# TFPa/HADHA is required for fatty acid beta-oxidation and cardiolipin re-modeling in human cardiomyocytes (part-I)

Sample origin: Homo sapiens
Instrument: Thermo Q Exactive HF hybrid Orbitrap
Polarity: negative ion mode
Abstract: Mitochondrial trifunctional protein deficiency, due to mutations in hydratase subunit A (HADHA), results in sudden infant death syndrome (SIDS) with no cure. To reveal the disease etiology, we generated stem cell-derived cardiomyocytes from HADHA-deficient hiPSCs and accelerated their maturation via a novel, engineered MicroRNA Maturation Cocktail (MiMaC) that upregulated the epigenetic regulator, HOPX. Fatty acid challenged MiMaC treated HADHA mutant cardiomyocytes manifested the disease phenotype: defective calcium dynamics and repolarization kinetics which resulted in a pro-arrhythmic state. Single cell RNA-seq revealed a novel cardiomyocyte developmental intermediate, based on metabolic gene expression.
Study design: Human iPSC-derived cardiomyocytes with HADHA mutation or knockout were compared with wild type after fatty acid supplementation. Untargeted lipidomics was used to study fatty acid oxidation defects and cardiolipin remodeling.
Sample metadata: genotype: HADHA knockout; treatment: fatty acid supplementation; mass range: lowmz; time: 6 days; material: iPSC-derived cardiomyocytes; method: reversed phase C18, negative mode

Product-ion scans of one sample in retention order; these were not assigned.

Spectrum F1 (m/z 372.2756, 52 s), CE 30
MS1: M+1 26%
213.4018|100
257.2506|12
227.2027|10
150.1251|9

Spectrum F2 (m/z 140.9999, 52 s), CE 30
114.0084|100

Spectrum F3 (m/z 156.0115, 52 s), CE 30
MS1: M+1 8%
156.0115|100
92.0493|38
129.0449|3
78.9722|2
102.0079|1
151.0004|1
79.9801|1

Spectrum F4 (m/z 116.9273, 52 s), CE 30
116.9271|100
99.9246|20
90.0083|3
73.0280|1

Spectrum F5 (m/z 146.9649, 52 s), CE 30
72.4444|100

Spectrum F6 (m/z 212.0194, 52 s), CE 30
148.1122|100
146.0966|45
141.0004|32
92.0493|28
136.0426|19
156.0115|18

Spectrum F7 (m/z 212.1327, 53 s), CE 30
148.1122|100
146.0965|43
92.0494|30
141.0005|27
156.0116|22
136.0425|21

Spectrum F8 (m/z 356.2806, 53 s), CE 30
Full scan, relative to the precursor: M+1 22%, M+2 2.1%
220.6762|100
125.9803|83

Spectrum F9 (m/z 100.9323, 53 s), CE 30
100.9322|100
91.0330|2

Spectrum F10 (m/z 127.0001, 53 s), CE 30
71.4992|100

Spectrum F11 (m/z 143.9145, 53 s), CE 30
99.9246|100
143.9146|18
84.9735|2

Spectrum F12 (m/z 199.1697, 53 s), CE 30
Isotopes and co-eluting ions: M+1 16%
199.1697|100
156.8941|1
116.9715|1
168.1063|1

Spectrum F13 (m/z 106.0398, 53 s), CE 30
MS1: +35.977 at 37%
106.0398|100
94.0544|3
70.0836|3
93.9495|2

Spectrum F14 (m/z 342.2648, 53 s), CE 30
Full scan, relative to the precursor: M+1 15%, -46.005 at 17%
220.7378|100
82.3826|100
272.1180|90
187.8331|88
236.0860|87

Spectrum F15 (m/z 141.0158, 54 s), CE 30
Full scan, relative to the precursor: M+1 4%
141.0195|100
104.1556|22
109.9520|20

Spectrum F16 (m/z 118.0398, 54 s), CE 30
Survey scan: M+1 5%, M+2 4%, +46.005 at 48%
118.0402|100
91.0290|57
100.9248|45

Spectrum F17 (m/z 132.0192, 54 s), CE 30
77.0133|100
91.0290|98
132.0188|29
81.0448|26

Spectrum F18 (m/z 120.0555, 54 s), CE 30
120.0554|100
120.0189|9
119.9237|6

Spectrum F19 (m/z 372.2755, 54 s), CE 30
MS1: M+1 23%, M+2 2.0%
220.1868|100
141.1279|68
259.3254|67

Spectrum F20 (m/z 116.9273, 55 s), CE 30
116.9271|100
99.9246|23
90.0084|3
73.0279|1

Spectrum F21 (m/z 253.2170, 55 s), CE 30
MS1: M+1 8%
253.2172|100
217.9791|2

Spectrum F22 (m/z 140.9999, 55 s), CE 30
114.0086|100
74.2630|77
77.1956|72

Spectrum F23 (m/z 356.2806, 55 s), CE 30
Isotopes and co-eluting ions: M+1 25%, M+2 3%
217.5883|100
217.6083|55
110.8543|48
78.2325|42

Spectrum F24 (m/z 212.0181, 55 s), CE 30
148.1122|100
146.0965|44
92.0493|31
141.0006|30
136.0427|22
156.0113|20

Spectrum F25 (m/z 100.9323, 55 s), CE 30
100.9323|100
99.9246|78
100.9246|15

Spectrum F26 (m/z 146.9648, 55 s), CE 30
70.6928|100

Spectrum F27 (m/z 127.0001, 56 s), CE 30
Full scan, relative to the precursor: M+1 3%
119.4132|100
95.6109|83

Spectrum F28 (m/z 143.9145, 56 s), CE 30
99.9246|100
143.9144|13
77.9428|3

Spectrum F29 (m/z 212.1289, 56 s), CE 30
148.1122|100
146.0965|44
141.0004|29
92.0493|28
156.0114|17
136.0426|17
134.0271|6

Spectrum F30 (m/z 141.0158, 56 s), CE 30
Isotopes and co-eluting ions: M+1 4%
141.0188|100
116.2064|25

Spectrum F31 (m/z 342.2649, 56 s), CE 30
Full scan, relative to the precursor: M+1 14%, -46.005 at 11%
218.0975|100
218.0778|55
235.8628|52
96.0526|52
78.9614|45

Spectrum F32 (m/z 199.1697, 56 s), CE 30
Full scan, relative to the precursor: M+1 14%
199.1698|100
92.9265|1
116.9707|1
178.8148|1

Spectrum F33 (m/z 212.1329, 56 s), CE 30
148.1122|100
146.0965|52
92.0493|35
141.0004|32
136.0428|20
156.0112|20
134.0269|6

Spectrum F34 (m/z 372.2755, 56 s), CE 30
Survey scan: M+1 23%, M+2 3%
141.1276|100
220.2293|46
294.2439|36
75.9959|27

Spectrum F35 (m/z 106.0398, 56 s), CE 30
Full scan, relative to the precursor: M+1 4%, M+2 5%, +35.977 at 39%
106.0398|100

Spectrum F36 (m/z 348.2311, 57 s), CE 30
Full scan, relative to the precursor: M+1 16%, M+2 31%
324.2709|100
306.7759|88
215.7688|86
91.9661|83

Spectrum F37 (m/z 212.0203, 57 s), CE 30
148.1121|100
146.0965|50
141.0005|33
92.0493|29
136.0428|27
156.0114|23

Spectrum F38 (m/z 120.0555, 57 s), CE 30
120.0556|100
75.5956|5

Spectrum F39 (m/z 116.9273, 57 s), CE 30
116.9272|100
99.9246|21
90.0084|3

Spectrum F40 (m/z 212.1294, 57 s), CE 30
148.1121|100
146.0966|42
141.0004|29
92.0493|26
136.0426|20
156.0115|19

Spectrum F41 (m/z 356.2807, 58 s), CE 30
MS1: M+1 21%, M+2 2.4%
218.0823|100
159.0535|90
220.6660|89
190.3597|80
134.9274|79
159.6750|63
122.5532|63
80.2643|60

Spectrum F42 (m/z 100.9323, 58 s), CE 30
100.9323|100
99.9245|68
100.9248|13

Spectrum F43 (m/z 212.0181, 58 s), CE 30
148.1122|100
146.0965|45
92.0493|30
141.0004|29
136.0428|21
156.0117|19

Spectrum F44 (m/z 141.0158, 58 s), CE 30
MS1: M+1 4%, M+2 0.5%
141.0193|100
95.8690|25

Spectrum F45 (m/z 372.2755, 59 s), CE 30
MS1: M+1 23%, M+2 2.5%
144.1764|100
351.6717|76
282.7466|72
115.1373|69

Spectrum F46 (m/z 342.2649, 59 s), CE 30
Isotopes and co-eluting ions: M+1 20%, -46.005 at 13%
218.7438|100
229.2904|36
257.1154|35
274.1707|31

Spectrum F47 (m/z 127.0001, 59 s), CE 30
112.3717|100
118.0584|95
71.2105|87

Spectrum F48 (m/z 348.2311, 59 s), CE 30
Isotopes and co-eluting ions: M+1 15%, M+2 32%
220.2210|100
279.9890|73
206.0691|70
189.1417|63
121.9772|60
139.1575|58
76.9001|55

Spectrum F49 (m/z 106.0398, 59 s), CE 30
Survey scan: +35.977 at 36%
106.0399|100
74.0705|2

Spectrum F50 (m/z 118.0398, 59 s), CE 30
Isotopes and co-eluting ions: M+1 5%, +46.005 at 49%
118.0400|100
91.0290|56
100.9247|29

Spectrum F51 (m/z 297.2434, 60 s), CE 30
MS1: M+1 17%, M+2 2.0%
297.2436|100
74.3089|1

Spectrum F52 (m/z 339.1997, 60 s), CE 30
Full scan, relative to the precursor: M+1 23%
339.1998|100
213.0723|6
183.0112|5
304.2361|1
305.7338|1

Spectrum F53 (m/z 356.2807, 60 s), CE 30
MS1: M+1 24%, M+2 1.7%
217.5813|100
345.9069|24
70.8223|21
75.1841|20

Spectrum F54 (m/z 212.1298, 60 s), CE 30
148.1121|100
146.0965|44
141.0004|32
92.0493|28
156.0114|23
136.0425|20

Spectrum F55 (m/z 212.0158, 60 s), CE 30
148.1122|100
146.0965|47
141.0004|29
92.0493|27
136.0426|22
156.0113|21

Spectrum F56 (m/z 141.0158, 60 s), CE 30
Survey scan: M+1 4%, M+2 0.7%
107.6635|100
126.1924|87
75.3877|82

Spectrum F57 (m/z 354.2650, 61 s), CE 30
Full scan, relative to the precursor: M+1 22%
228.2979|100
220.6594|84
86.9498|81
143.9697|78
121.4592|75

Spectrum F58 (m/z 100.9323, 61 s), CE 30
100.9322|100
99.9246|86
100.9246|15

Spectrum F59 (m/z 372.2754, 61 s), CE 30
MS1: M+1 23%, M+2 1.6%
216.8879|100
341.3193|27
97.9946|27
220.1584|27
117.8344|25
198.2540|23

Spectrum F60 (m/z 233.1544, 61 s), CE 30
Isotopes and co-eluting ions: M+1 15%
233.1544|100
213.2650|4
188.9848|1
127.0003|1
137.1646|1

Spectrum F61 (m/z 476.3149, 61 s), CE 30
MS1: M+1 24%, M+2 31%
297.2432|100
279.2337|43
134.0740|5
150.0991|4

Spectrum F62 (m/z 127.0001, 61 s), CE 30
78.8915|100
88.7677|93

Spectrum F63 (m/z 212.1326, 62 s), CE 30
148.1122|100
146.0965|41
141.0005|29
92.0493|28
136.0429|21
156.0114|21
134.0273|7
